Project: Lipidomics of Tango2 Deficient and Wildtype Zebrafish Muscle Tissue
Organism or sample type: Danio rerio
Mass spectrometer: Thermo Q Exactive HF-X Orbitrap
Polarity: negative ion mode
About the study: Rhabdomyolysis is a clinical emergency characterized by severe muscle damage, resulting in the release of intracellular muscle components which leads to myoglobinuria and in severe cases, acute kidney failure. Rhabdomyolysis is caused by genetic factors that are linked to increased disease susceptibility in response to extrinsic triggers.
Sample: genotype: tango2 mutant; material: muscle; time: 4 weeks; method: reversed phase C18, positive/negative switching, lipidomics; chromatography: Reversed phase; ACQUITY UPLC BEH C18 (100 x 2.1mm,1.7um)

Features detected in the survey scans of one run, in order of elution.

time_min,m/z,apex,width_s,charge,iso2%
10.48,1442.099,6.0e5,5,-,-
10.48,679.628,5.6e5,17,-,-
10.48,751.541,5.3e5,13,-,-
10.48,676.497,3.8e5,12,-,-
10.48,560.043,3.3e5,12,-,-
10.48,812.546,3.2e5,5,-,-
10.50,1443.113,1.0e6,5,-,-
10.50,846.604,9.5e5,12,1,-
10.50,896.489,8.3e5,6,-,-
10.50,614.539,7.6e5,7,-,-
10.50,1469.132,5.5e5,7,-,-
10.52,864.578,4.2e5,5,-,-
10.55,856.515,8.7e5,7,-,-
10.57,776.563,1.1e6,7,-,-
10.57,868.604,9.2e5,14,-,-
10.57,236.996,3.7e5,18,-,-
10.59,1644.158,1.1e6,5,-,-
10.59,837.545,8.4e5,18,-,-
10.59,913.585,8.4e5,5,-,-
10.59,535.794,4.1e5,20,-,-
10.61,763.547,9.9e5,5,-,-
10.64,462.299,1.1e6,7,-,-
10.64,1620.122,9.4e5,10,-,-
10.66,719.488,1.3e6,7,-,-
10.66,673.484,1.3e6,8,-,-
10.66,283.264,1.2e6,7,-,-
10.66,846.553,1.1e6,5,-,-
10.66,820.591,1.1e6,7,-,-
10.66,1640.189,8.5e5,7,-,-
10.66,1521.119,7.8e5,5,1,-
10.70,1594.105,7.7e5,10,-,-
10.72,918.558,9.1e5,9,-,-
10.74,852.579,6.9e5,5,-,-
10.74,218.980,4.8e5,28,-,-
10.76,727.532,1.1e6,12,-,-
10.76,827.634,9.6e5,5,-,-
10.76,1545.138,8.5e5,5,-,-
10.76,592.578,6.2e5,10,-,-
10.76,816.579,5.3e5,5,-,-
10.76,741.531,4.0e5,5,-,-
10.79,1570.144,1.2e6,8,1,83
10.79,1596.161,1.0e6,7,1,-
10.79,1560.141,7.7e5,9,1,-
10.79,913.587,7.3e5,7,-,-
10.79,772.529,4.4e5,7,-,-
10.81,1123.753,6.8e5,9,-,-
10.81,1642.210,5.6e5,7,-,-
10.81,746.517,4.6e5,9,-,-
10.81,778.343,3.5e5,5,-,-
10.83,245.080,2.5e5,5,-,-
10.85,1621.132,6.6e5,8,-,-
10.85,667.518,6.5e5,21,-,-
10.85,1017.531,5.2e5,8,1,-
10.85,838.088,3.9e5,22,-,-
10.85,471.025,3.1e5,13,-,-
10.85,332.114,2.6e5,20,-,-
10.87,1526.123,9.8e5,8,-,-
10.87,836.588,9.2e5,9,1,-
10.87,889.586,8.7e5,13,-,-
10.87,303.233,8.3e5,7,-,-
10.87,283.265,5.9e5,12,-,-
10.87,1477.113,5.8e5,7,-,-
10.87,730.621,4.3e5,9,-,-
10.87,819.081,4.2e5,9,-,-
10.87,607.603,3.1e5,7,-,-
10.90,1586.158,6.3e5,7,-,-
10.90,1543.149,5.0e5,13,-,-
10.90,264.991,2.9e5,12,-,-
10.92,852.617,7.8e5,13,-,-
10.92,812.543,5.2e5,24,-,-
10.94,870.579,8.8e5,5,-,-
10.94,897.600,7.8e5,7,-,-
10.94,948.599,6.8e5,5,-,-
10.94,1603.158,6.7e5,5,1,-
10.94,808.517,5.9e5,37,-,-
10.94,663.632,3.5e5,9,-,-
10.94,846.082,2.8e5,13,-,-
10.96,535.523,1.2e6,8,-,-
10.96,619.606,5.8e5,11,-,-
10.96,571.499,5.6e5,9,-,-
10.96,856.517,5.4e5,45,-,-
10.96,719.658,5.0e5,29,-,-
10.96,822.532,4.9e5,26,-,-
10.96,461.004,4.1e5,22,-,-
10.99,801.568,1.3e6,7,-,-
10.99,596.528,1.1e6,7,-,-
10.99,550.522,1.0e6,7,-,-
10.99,725.644,4.5e5,44,-,-
10.99,786.599,2.7e5,14,-,-
10.99,245.080,2.3e5,8,-,-
11.01,961.481,1.2e6,8,1,-
11.01,756.603,9.9e5,7,1,-
11.01,859.528,9.9e5,8,-,-
11.01,464.316,9.3e5,8,-,-
11.01,1534.126,8.5e5,5,1,-
11.01,832.508,8.3e5,7,1,-
11.01,473.284,7.5e5,35,-,-
11.01,874.474,7.4e5,7,-,-
11.01,327.233,7.1e5,8,-,-
11.01,649.616,6.1e5,16,-,-
11.01,1028.873,5.9e5,34,-,-
11.01,864.518,4.8e5,30,-,-
11.01,249.978,2.8e5,9,-,-
11.01,796.553,2.5e5,8,-,-
11.03,707.658,1.1e6,14,-,-
11.03,1520.104,8.1e5,7,-,-
11.03,929.477,7.7e5,15,1,-
11.03,712.532,7.4e5,12,-,-
11.03,782.552,6.4e5,13,-,-
11.03,1115.763,5.4e5,5,-,-
11.03,385.010,3.1e5,9,-,-
11.05,835.585,1.2e6,15,-,-
11.05,809.569,1.1e6,16,-,-
11.05,717.592,9.9e5,7,-,-
11.05,439.417,8.8e5,7,-,-
11.05,1593.192,7.0e5,12,-,-
11.05,886.583,6.6e5,12,-,-
11.05,800.501,5.6e5,15,-,-
11.05,1005.530,4.7e5,11,-,-
11.05,765.529,3.7e5,16,-,-
11.05,778.619,3.5e5,5,-,-
11.07,216.989,2.2e5,11,-,-
11.09,786.532,1.1e6,53,-,-
11.09,704.527,5.8e5,15,-,-
11.09,829.580,5.6e5,12,-,-
11.09,606.593,3.6e5,20,-,-
11.09,647.635,3.0e5,15,-,-
11.12,932.641,1.2e6,8,1,-
11.12,1567.163,9.2e5,13,1,36
11.12,748.501,4.4e5,29,-,-
11.12,431.013,3.9e5,15,-,-
11.12,521.022,3.7e5,37,-,-
11.12,367.035,2.9e5,15,-,-
11.14,1570.126,1.1e6,7,1,67
11.14,1138.770,9.8e5,13,-,-
11.14,329.249,7.9e5,8,-,-
11.14,780.595,6.3e5,5,-,-
11.14,746.615,5.4e5,32,-,-
11.14,1512.139,4.7e5,12,-,-
11.16,1608.103,1.2e6,7,1,82
11.16,877.538,1.2e6,8,1,-
11.16,705.678,1.0e6,8,1,-
11.16,937.484,1.0e6,9,1,-
11.16,1553.143,8.8e5,9,-,-
11.16,1563.127,7.3e5,5,1,-
11.16,940.491,6.6e5,7,-,-
11.16,747.691,5.1e5,23,-,-
11.16,480.310,5.0e5,9,-,-
11.16,1584.108,4.5e5,7,-,-
11.16,928.537,4.2e5,7,-,-
11.16,481.427,3.3e5,12,-,-
11.16,411.007,3.3e5,20,-,-
11.16,214.994,2.1e5,13,-,-
11.16,283.000,2.0e5,16,-,-
11.18,863.512,1.0e6,30,-,-
11.18,822.606,9.8e5,9,-,-
11.18,681.534,6.3e5,22,1,-
11.18,749.515,5.8e5,52,-,-
11.18,349.275,4.9e5,5,-,-
11.18,1047.479,4.4e5,8,-,-
11.18,787.720,3.2e5,13,-,-
11.18,819.747,3.1e5,17,-,-
11.18,361.009,2.1e5,16,-,-
11.21,735.691,6.5e5,7,1,-
11.21,721.674,6.3e5,13,-,-
11.21,861.604,3.8e5,25,-,-
11.21,920.167,3.4e5,8,-,-
11.21,675.669,2.6e5,5,-,-
11.23,840.662,8.1e5,7,1,-
11.23,815.633,5.0e5,8,-,-
11.23,796.463,3.4e5,7,-,-
11.23,666.511,2.6e5,9,-,-
11.23,259.816,1.8e5,8,-,-
11.25,1261.817,1.1e6,7,1,-
11.25,451.453,6.0e5,24,-,-
11.25,755.611,5.1e5,7,-,-
11.25,798.530,3.7e5,13,-,-
11.25,387.025,3.6e5,33,-,-
11.25,705.531,2.5e5,5,-,-
11.27,674.516,7.9e5,5,-,-
11.27,255.823,5.5e5,15,-,-
11.27,257.819,4.1e5,8,-,-
11.27,299.919,2.2e5,9,-,-
11.29,816.617,1.2e6,8,1,-
11.29,894.626,9.3e5,7,1,-
11.29,219.846,5.9e5,9,-,-
11.29,782.616,4.0e5,5,-,-
11.29,221.842,3.9e5,17,-,-
11.29,494.107,3.4e5,8,-,-
11.32,844.587,1.1e6,7,-,-
11.32,553.842,2.9e5,12,-,-
11.34,712.532,1.1e6,8,1,-
11.34,729.546,1.0e6,7,-,-
11.34,754.342,4.6e5,5,-,-
11.34,752.345,4.0e5,5,-,-
11.34,875.617,3.8e5,12,-,-
11.34,434.026,2.9e5,17,-,-
11.34,332.997,2.5e5,9,-,-
11.34,385.010,2.5e5,11,-,-
11.34,540.038,2.5e5,44,-,-
11.36,1580.170,5.3e5,8,-,-
11.36,717.679,4.3e5,9,-,-
11.36,254.987,3.0e5,8,-,-
11.38,1582.182,9.0e5,5,1,-
11.38,874.584,8.8e5,7,-,-
11.38,301.692,8.2e5,13,-,-
11.38,1568.193,7.5e5,5,-,-
11.38,1646.235,7.2e5,7,1,-
11.38,1637.210,7.1e5,7,1,-
11.38,1103.764,7.0e5,12,1,-
11.38,1587.177,4.4e5,7,-,-
11.38,560.043,3.5e5,17,-,-
11.38,1765.957,3.5e5,12,-,-
11.38,861.056,3.5e5,43,-,-
11.38,216.989,3.0e5,17,-,-
11.38,323.013,2.7e5,17,-,-
11.38,308.998,2.2e5,17,-,-
11.41,1019.544,1.2e6,9,1,-
11.41,946.590,1.1e6,8,1,-
11.41,281.249,9.2e5,8,-,-
11.41,283.264,7.8e5,9,-,-
11.41,1514.157,6.3e5,5,-,-
11.41,609.035,6.2e5,36,-,-
11.41,1689.211,5.7e5,5,-,-
11.41,508.342,5.2e5,8,-,-
11.41,848.651,4.3e5,11,-,-
11.41,884.576,4.1e5,5,-,-
11.41,481.010,3.1e5,62,-,-
11.41,455.014,2.8e5,16,-,-
11.41,305.003,2.2e5,37,-,-
11.43,863.528,1.2e6,21,-,-
11.43,301.674,5.5e5,15,-,-
11.43,762.709,4.1e5,17,-,-
11.43,819.082,3.6e5,74,-,-
11.43,775.637,3.6e5,11,-,-
11.43,862.525,2.9e5,23,-,-
11.43,288.991,2.3e5,26,-,-
11.45,976.683,1.2e6,7,-,-
11.45,861.599,3.5e5,13,-,-
11.45,361.010,2.8e5,23,-,-
11.45,381.016,2.5e5,21,-,-
11.47,1564.170,9.0e5,5,1,53
11.47,871.622,4.9e5,7,-,-
11.47,747.500,4.3e5,30,-,-
11.47,707.659,3.4e5,8,-,-
11.47,332.114,2.7e5,8,-,-
11.50,600.515,1.1e6,7,1,-
11.50,885.640,1.1e6,12,-,-
11.50,828.578,1.1e6,7,1,-
11.50,779.572,1.0e6,5,-,-
11.50,824.622,8.1e5,12,1,-
11.50,999.520,7.6e5,5,-,-
11.50,761.706,6.5e5,21,-,-
11.50,920.642,6.2e5,7,-,-
11.50,688.531,5.9e5,7,1,-
11.50,793.603,5.7e5,7,-,-
11.50,897.561,5.0e5,5,-,-
11.50,247.000,2.7e5,31,-,-
11.52,844.551,1.1e6,7,-,-
11.52,689.403,9.5e5,7,-,-
11.52,910.657,5.4e5,16,-,-
11.52,963.498,5.1e5,5,-,-
11.52,861.545,5.0e5,8,-,-
11.52,839.566,3.6e5,34,-,-
11.52,415.018,2.9e5,45,-,-
11.54,850.566,3.6e5,57,-,-
11.54,605.591,2.9e5,16,-,-
11.54,591.574,2.9e5,13,-,-
11.54,775.721,2.7e5,12,-,-
11.54,405.016,2.6e5,39,-,-
11.54,807.748,2.5e5,8,-,-
11.54,232.932,2.4e5,20,-,-
11.54,298.994,2.0e5,12,-,-
11.54,232.985,1.8e5,12,-,-
11.54,610.207,1.8e5,15,-,-
11.56,1114.735,6.6e5,7,-,-
11.56,1249.656,6.4e5,5,-,-
11.56,760.518,2.9e5,37,-,-
11.59,844.483,8.9e5,5,1,-
11.59,465.469,5.4e5,25,-,-
11.59,1176.699,5.3e5,5,-,-
11.59,780.640,4.7e5,5,-,-
11.59,847.780,3.3e5,30,-,-
11.59,1497.139,3.0e5,5,-,-
11.59,434.027,2.5e5,20,-,-
11.59,667.519,2.2e5,15,-,-
11.59,775.758,2.1e5,11,-,-
11.59,202.940,1.9e5,9,-,-
11.59,326.988,1.9e5,11,-,-
11.61,802.518,1.2e6,8,1,32
11.61,788.548,1.2e6,103,-,-
11.61,829.535,1.1e6,7,1,-
11.61,1491.126,9.8e5,5,-,-
11.61,908.642,9.4e5,8,1,-
11.61,695.549,8.3e5,17,1,-
11.61,787.541,6.5e5,7,-,-
11.61,858.534,5.7e5,13,1,39
11.61,889.486,4.1e5,7,-,-
11.61,911.659,4.0e5,9,-,-
11.61,826.645,3.1e5,5,-,-
11.61,385.010,3.0e5,12,-,-
11.63,1249.819,7.8e5,7,1,-
11.63,864.566,2.6e5,7,-,-
11.63,539.032,2.5e5,33,-,-
11.65,828.376,7.7e5,5,-,-
11.65,754.625,6.8e5,8,-,-
11.65,1149.808,3.6e5,8,-,-
11.65,296.997,2.1e5,13,-,-
11.65,257.003,1.8e5,31,-,-
11.65,416.999,1.3e5,14,-,-
11.68,806.654,7.0e5,11,-,-
11.68,691.663,4.7e5,12,-,-
11.68,800.629,4.7e5,7,-,-
11.68,831.662,4.0e5,8,-,-
11.68,878.501,3.0e5,19,-,-
11.68,680.029,2.7e5,13,-,-
11.68,264.991,2.0e5,7,-,-
11.68,374.246,1.8e5,7,-,-
11.68,316.984,1.8e5,7,-,-
11.70,599.531,1.3e6,8,1,32
11.70,731.696,1.1e6,18,1,-
11.70,875.690,1.0e6,7,-,-
11.70,815.668,8.3e5,7,-,-
11.70,943.650,7.8e5,5,-,-
11.70,759.634,7.0e5,15,-,-
11.70,661.654,3.6e5,15,1,-
11.70,521.023,3.2e5,52,-,-
11.70,1075.077,3.1e5,175,-,-
11.70,723.540,2.9e5,7,-,-
11.70,435.008,2.1e5,19,-,-
11.70,363.007,2.1e5,46,-,-
11.70,228.970,2.0e5,14,-,-
11.70,242.176,2.0e5,11,-,-
11.70,537.019,1.4e5,8,-,-
11.72,830.641,4.7e5,14,-,-
11.72,626.550,4.3e5,12,-,-
11.72,710.567,4.1e5,9,-,-
11.72,836.596,3.9e5,7,-,-
11.72,823.077,3.4e5,26,-,-
11.72,857.517,2.5e5,9,-,-
11.72,397.227,2.4e5,20,-,-
11.72,689.684,2.4e5,9,-,-
11.72,300.991,2.3e5,26,-,-
11.72,493.011,1.6e5,12,-,-
11.74,745.623,1.2e6,8,1,-
11.74,805.648,1.1e6,8,-,-
11.74,749.706,9.4e5,11,1,-
11.74,960.675,8.7e5,7,1,-
11.74,932.655,5.0e5,5,-,-
11.74,974.670,4.6e5,5,-,-
11.74,797.658,3.5e5,5,-,-
11.74,740.563,3.4e5,15,-,-
11.74,715.700,3.1e5,15,-,-
11.74,205.840,3.0e5,30,-,-
11.74,358.995,2.1e5,41,-,-
11.74,201.941,1.4e5,12,-,-
11.76,849.674,9.2e5,7,1,-
11.76,789.653,8.2e5,7,1,-
11.76,732.558,6.7e5,7,1,-
11.76,723.582,5.3e5,26,1,-
11.76,772.631,3.7e5,8,-,-
11.76,566.555,2.9e5,5,-,-
11.76,1309.840,2.8e5,5,-,-
11.76,810.656,2.4e5,14,-,-
11.76,529.030,2.3e5,7,-,-
11.76,299.867,2.0e5,15,-,-
11.79,822.610,9.6e5,11,1,-
11.79,249.978,3.2e5,65,-,-
11.79,353.004,2.5e5,16,-,-
11.81,878.653,1.1e6,5,1,45
11.81,934.657,1.0e6,7,-,-
11.81,888.682,4.8e5,5,-,-
11.81,764.726,3.1e5,19,-,-
11.81,379.001,2.1e5,12,-,-
11.81,242.987,1.7e5,24,-,-
11.81,473.005,1.4e5,14,-,-
11.83,865.579,9.7e5,9,1,-
11.83,790.580,8.1e5,7,1,-
11.83,747.726,7.9e5,9,1,-
11.83,864.578,7.2e5,7,-,-
11.83,872.644,7.1e5,7,1,-
11.83,854.551,4.4e5,5,-,-
11.83,467.448,4.4e5,5,-,-
11.83,789.738,4.4e5,34,1,-
11.83,323.013,2.2e5,16,-,-
11.83,226.971,2.0e5,48,-,-
11.83,813.074,1.9e5,11,-,-
11.83,308.998,1.9e5,18,-,-
11.83,312.992,1.8e5,9,-,-
11.86,624.560,4.6e5,7,-,-
11.86,578.554,3.8e5,14,-,-
11.86,349.275,3.5e5,5,-,-
11.86,812.623,2.9e5,15,-,-
11.86,1666.966,2.6e5,23,-,-
11.86,202.940,2.1e5,10,-,-
11.86,393.016,1.9e5,16,-,-
11.86,281.003,1.9e5,12,-,-
11.86,315.007,1.9e5,22,-,-
11.86,406.995,1.7e5,9,-,-
11.86,214.994,1.2e5,8,-,-
